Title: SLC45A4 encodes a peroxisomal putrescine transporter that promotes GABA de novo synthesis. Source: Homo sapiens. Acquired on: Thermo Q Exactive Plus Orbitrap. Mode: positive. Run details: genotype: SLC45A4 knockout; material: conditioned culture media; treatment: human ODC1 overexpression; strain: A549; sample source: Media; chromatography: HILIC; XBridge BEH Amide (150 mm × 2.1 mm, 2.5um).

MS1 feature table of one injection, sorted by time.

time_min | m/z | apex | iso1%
17.27 | 135.102 | 5.3e4 | -
17.28 | 680.442 | 6.4e4 | -
17.29 | 415.779 | 4.6e4 | -
17.29 | 202.107 | 3.9e4 | -
17.30 | 194.147 | 4.3e4 | -
17.31 | 399.249 | 5.0e4 | -
17.31 | 451.288 | 4.3e4 | -
17.31 | 129.139 | 4.1e4 | -
17.31 | 206.102 | 3.8e4 | -
17.31 | 247.034 | 3.9e4 | -
17.31 | 473.302 | 3.9e4 | -
17.32 | 503.330 | 5.1e4 | -
17.32 | 194.139 | 3.9e4 | -
17.34 | 224.121 | 3.9e4 | -
17.35 | 437.291 | 9.4e4 | -
17.35 | 222.170 | 4.3e4 | -
17.36 | 134.118 | 4.3e4 | -
17.36 | 182.081 | 3.8e4 | -
17.36 | 255.120 | 4.0e4 | -
17.36 | 124.039 | 4.0e4 | -
17.37 | 184.097 | 3.9e4 | -
17.39 | 301.205 | 1.1e5 | -
17.39 | 504.338 | 1.0e5 | -
17.39 | 503.330 | 4.6e4 | -
17.39 | 190.107 | 4.0e4 | -
17.39 | 216.159 | 4.0e4 | -
17.40 | 244.166 | 6.5e4 | -
17.40 | 392.287 | 4.7e4 | -
17.41 | 181.134 | 4.3e4 | -
17.41 | 184.889 | 4.3e4 | -
17.41 | 211.096 | 6.9e4 | -
17.41 | 148.060 | 4.1e4 | -
17.41 | 191.103 | 4.1e4 | -
17.41 | 252.189 | 4.0e4 | -
17.42 | 147.169 | 6.0e4 | -
17.42 | 106.050 | 4.0e4 | -
17.43 | 283.175 | 1.6e5 | -
17.44 | 451.288 | 5.1e4 | -
17.44 | 395.239 | 4.0e4 | -
17.44 | 278.211 | 3.8e4 | -
17.44 | 206.102 | 3.8e4 | -
17.44 | 481.317 | 6.4e4 | -
17.44 | 564.359 | 4.8e4 | -
17.44 | 437.792 | 3.9e4 | -
17.45 | 121.065 | 7.2e4 | -
17.45 | 247.004 | 6.8e4 | -
17.45 | 414.270 | 5.2e4 | -
17.45 | 429.275 | 4.8e4 | -
17.45 | 222.149 | 3.8e4 | -
17.45 | 267.120 | 6.3e4 | -
17.45 | 518.317 | 6.1e4 | -
17.45 | 141.091 | 4.4e4 | -
17.45 | 302.196 | 4.1e4 | -
17.46 | 119.082 | 5.4e4 | -
17.47 | 84.045 | 3.9e4 | -
17.48 | 199.046 | 3.9e4 | -
17.49 | 211.096 | 5.0e4 | -
17.49 | 87.067 | 4.2e4 | -
17.49 | 218.139 | 3.8e4 | -
17.50 | 166.052 | 4.1e4 | -
17.50 | 219.110 | 3.8e4 | -
17.50 | 197.121 | 9.8e4 | -
17.50 | 451.288 | 4.5e4 | -
17.50 | 327.201 | 4.4e4 | -
17.51 | 116.090 | 8.1e4 | -
17.52 | 211.095 | 5.6e4 | -
17.52 | 206.129 | 3.9e4 | -
17.53 | 128.107 | 4.9e4 | -
17.53 | 180.159 | 4.0e4 | -
17.55 | 141.102 | 5.0e4 | -
17.55 | 207.086 | 4.9e4 | -
17.55 | 254.160 | 1.9e5 | -
17.55 | 107.071 | 1.4e5 | -
17.55 | 562.343 | 5.6e4 | -
17.55 | 724.469 | 4.4e4 | -
17.55 | 143.082 | 4.1e4 | -
17.55 | 186.149 | 3.8e4 | -
17.56 | 200.023 | 4.8e4 | -
17.56 | 153.103 | 3.7e4 | -
17.57 | 592.390 | 9.8e4 | -
17.57 | 636.416 | 8.5e4 | -
17.57 | 205.107 | 4.3e4 | -
17.58 | 184.097 | 4.0e4 | -
17.58 | 222.005 | 4.3e4 | -
17.60 | 112.040 | 3.9e4 | -
17.60 | 127.087 | 1.2e5 | -
17.60 | 451.288 | 4.3e4 | -
17.60 | 163.097 | 4.0e4 | -
17.60 | 446.260 | 3.9e4 | -
17.60 | 183.062 | 3.8e4 | -
17.61 | 415.779 | 4.2e4 | -
17.61 | 194.139 | 3.8e4 | -
17.61 | 162.112 | 3.8e4 | -
17.61 | 107.967 | 4.0e4 | -
17.62 | 131.082 | 4.9e4 | -
17.62 | 433.284 | 4.7e4 | -
17.62 | 190.107 | 3.9e4 | -
17.63 | 231.084 | 4.0e4 | -
17.63 | 207.123 | 4.0e4 | -
17.63 | 212.128 | 4.3e4 | -
